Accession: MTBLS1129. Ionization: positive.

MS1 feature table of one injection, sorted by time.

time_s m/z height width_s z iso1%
159 736.391 2.2e4 2 2 77
159 758.373 1.6e4 2 2 83
159 744.376 1.4e4 2 2 74
159 522.603 1.1e4 3 3 91
159 477.753 6.0e3 2 - -
159 494.776 1.8e4 3 2 49
159 513.276 1.5e4 2 3 74
159 755.366 1.4e4 2 2 81
159 747.382 1.2e4 2 2 97
159 496.586 9.8e3 2 3 75
159 626.329 6.6e3 2 2 78
159 797.853 5.5e3 2 2 88
159 380.215 5.2e3 2 - -
159 512.769 5.0e3 2 - -
159 417.890 4.8e3 2 3 65
159 763.343 4.8e3 2 2 49
159 562.946 4.3e3 2 - -
159 372.692 4.1e3 2 - -
159 257.975 4.1e3 5 - -
159 358.950 4.0e3 2 - -
159 420.228 3.8e3 2 2 51
159 564.970 3.7e3 2 3 79
159 255.945 1.2e4 49 - -
159 502.721 7.4e3 2 2 55
159 335.485 6.8e3 3 3 68
159 239.966 5.9e3 2 - -
159 807.908 5.2e3 2 2 72
159 390.803 4.9e3 3 - -
159 390.605 4.5e3 2 - -
159 421.755 4.0e3 2 - -
159 366.898 3.5e3 2 - -
160 414.200 1.1e4 3 2 27
160 413.949 7.5e3 2 2 49
160 458.262 6.8e3 3 - -
160 409.181 5.8e3 2 - -
160 433.226 5.0e3 2 - -
160 391.949 3.8e3 2 - -
160 371.227 2.4e4 2 1 17
160 493.785 6.0e3 2 - -
160 593.905 5.6e3 2 - -
160 325.207 4.2e3 2 3 56
160 618.286 4.0e3 2 1 53
160 593.706 3.5e3 2 - -
160 359.495 8.2e3 2 3 58
160 494.274 8.2e3 2 - -
160 272.933 7.0e3 2 - -
160 494.021 7.0e3 2 2 54
160 458.253 6.3e3 4 2 59
160 509.235 6.1e3 3 1 39
160 594.105 5.1e3 2 - -
161 496.785 8.9e3 2 2 55
161 465.236 6.0e3 2 - -
161 353.652 4.5e3 2 - -
161 658.350 3.8e3 2 3 91
161 544.750 9.5e3 2 1 29
161 471.200 9.2e3 2 3 72
161 573.270 5.9e3 2 2 69
161 376.154 4.9e3 3 3 54
161 469.009 1.6e4 2 - -
161 468.758 1.5e4 2 2 57
161 433.193 9.2e3 2 3 53
161 377.146 7.6e3 2 - -
161 399.126 7.5e3 2 - -
161 286.137 7.1e3 3 - -
161 624.677 7.1e3 2 3 114
161 334.162 5.7e3 2 - -
161 530.277 3.5e3 2 - -
161 852.863 1.9e4 2 2 74
161 486.266 1.7e4 2 3 82
161 418.449 1.7e4 2 2 27
161 531.608 1.6e4 2 3 88
161 563.589 1.4e4 2 3 91
161 844.878 1.3e4 2 2 93
161 446.237 1.2e4 2 - -
161 863.855 1.2e4 2 2 89
161 561.587 1.1e4 2 3 64
161 581.561 1.1e4 2 3 93
161 423.192 1.0e4 2 2 37
161 421.443 1.0e4 2 2 52
161 551.938 9.7e3 3 3 161
161 418.702 8.2e3 2 - -
161 421.695 7.3e3 2 - -
161 408.214 6.7e3 2 - -
161 334.364 6.3e3 1 - -
161 427.690 6.2e3 2 - -
161 576.572 6.1e3 3 3 76
161 855.865 5.7e3 2 2 78
161 436.424 5.6e3 2 2 46
161 321.700 5.4e3 2 - -
161 430.930 5.3e3 2 - -
161 428.695 4.9e3 2 - -
161 545.618 4.6e3 2 - -
161 773.436 4.5e3 2 - -
161 836.892 4.4e3 2 2 102
161 436.677 4.3e3 2 - -
161 815.207 3.9e3 1 2 89
161 574.571 3.7e3 3 3 55
161 421.187 3.6e3 2 - -
162 728.894 1.8e4 2 2 74
162 826.401 1.6e4 3 2 63
